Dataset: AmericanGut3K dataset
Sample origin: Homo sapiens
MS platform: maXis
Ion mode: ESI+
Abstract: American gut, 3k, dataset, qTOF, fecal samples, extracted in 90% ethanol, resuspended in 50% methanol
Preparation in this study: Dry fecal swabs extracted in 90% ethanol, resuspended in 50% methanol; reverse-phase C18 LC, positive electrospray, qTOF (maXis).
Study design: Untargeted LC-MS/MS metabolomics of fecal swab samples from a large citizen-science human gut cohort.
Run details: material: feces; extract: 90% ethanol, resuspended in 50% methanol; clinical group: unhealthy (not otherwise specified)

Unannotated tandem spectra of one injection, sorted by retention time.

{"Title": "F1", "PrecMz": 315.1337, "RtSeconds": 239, "mz_array": [315.131,299.139,287.139,283.101,272.112,271.140,257.129,256.122,255.108,246.113,244.114,243.109,242.107,227.118,226.111,215.117,186.088,132.079], "intensity_array": [100,74,17,7,9,7,5,9,5,5,6,14,7,11,5,8,6,5]}

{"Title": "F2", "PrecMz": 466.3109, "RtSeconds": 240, "mz_array": [464.219,448.311,431.297,430.295,413.288,412.284,338.256,337.251,320.246,319.241,229.157,227.141,213.162,211.142,199.146,177.122,147.115,145.099], "intensity_array": [7,20,11,65,35,100,12,27,11,19,8,14,8,7,18,7,10,10]}

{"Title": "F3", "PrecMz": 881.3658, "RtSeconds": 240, "mz_array": [881.369,865.357,864.363,863.353,585.264,584.253,583.253,582.243,581.237,569.233,567.223,565.230,523.233,465.227,450.205,299.139,297.129,284.111], "intensity_array": [88,11,22,21,7,11,45,100,8,8,10,7,17,9,10,10,9,7]}

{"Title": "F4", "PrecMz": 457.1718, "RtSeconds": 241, "mz_array": [457.174,427.148,327.131,315.087,314.086,300.142,299.138,297.125,283.110,282.114,281.106,271.146,271.105,256.117,253.110,187.088,123.079,122.070], "intensity_array": [100,17,19,19,70,19,52,29,14,18,64,12,16,12,47,17,21,71]}

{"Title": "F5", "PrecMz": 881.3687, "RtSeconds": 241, "mz_array": [881.368,864.351,863.353,584.249,583.251,582.248,567.226,523.235,522.238,511.225,505.228,465.230,403.190,402.183,315.141,299.135,297.122,285.123], "intensity_array": [100,20,12,8,51,89,7,18,7,7,12,8,8,8,7,9,12,6]}

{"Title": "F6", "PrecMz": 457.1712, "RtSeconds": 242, "mz_array": [457.171,449.186,427.153,381.147,315.087,314.083,300.133,299.139,298.126,297.117,283.109,282.110,281.103,271.101,253.111,225.101,123.076,122.069], "intensity_array": [100,12,11,11,12,83,12,61,14,16,16,18,42,13,37,14,21,38]}

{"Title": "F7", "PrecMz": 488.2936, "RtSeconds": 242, "mz_array": [488.296,483.816,482.303,476.135,453.192,448.678,435.180,404.191,389.147,371.169,322.161,260.242,212.901,148.003,145.102,117.055,115.076,89.057], "intensity_array": [100,8,8,7,7,8,7,7,7,7,7,9,7,14,7,7,9,12]}

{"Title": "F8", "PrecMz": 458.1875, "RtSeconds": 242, "mz_array": [458.188,449.188,427.148,314.085,301.121,300.143,299.138,297.121,285.124,281.105,272.113,255.115,254.115,253.110,225.102,177.109,123.076,122.070], "intensity_array": [100,5,5,31,4,4,26,4,4,11,4,4,4,8,6,6,7,16]}

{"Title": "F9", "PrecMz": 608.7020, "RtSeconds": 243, "mz_array": [568.214,486.255,426.299,309.183,265.166,221.138,210.115,199.127,177.110,175.095,157.081,133.084,131.071,124.079,117.098,102.067,89.057,80.053], "intensity_array": [25,18,13,12,36,19,26,22,36,18,12,100,14,17,12,16,50,12]}

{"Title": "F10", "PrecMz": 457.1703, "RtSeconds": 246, "mz_array": [457.172,449.186,435.172,315.084,314.086,299.132,297.120,282.109,281.105,274.132,254.113,253.114,237.106,221.137,144.043,124.081,123.076,122.070], "intensity_array": [100,5,5,9,58,6,14,8,34,5,8,6,4,6,4,5,9,10]}

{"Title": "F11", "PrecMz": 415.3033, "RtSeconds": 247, "mz_array": [415.302,340.266,339.268,321.257,254.201,253.115,238.143,227.177,215.177,201.161,199.143,175.146,158.082,149.131,147.115,135.115,107.083,95.082], "intensity_array": [100,16,45,24,14,18,17,17,15,19,13,18,18,21,18,20,14,12]}

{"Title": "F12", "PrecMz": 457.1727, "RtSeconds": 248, "mz_array": [457.171,454.294,450.199,449.184,316.077,315.087,314.084,298.129,297.122,284.115,281.105,271.106,253.112,251.093,144.048,123.076,122.071,110.070], "intensity_array": [100,25,12,10,10,16,67,9,31,14,73,18,46,10,9,24,36,23]}
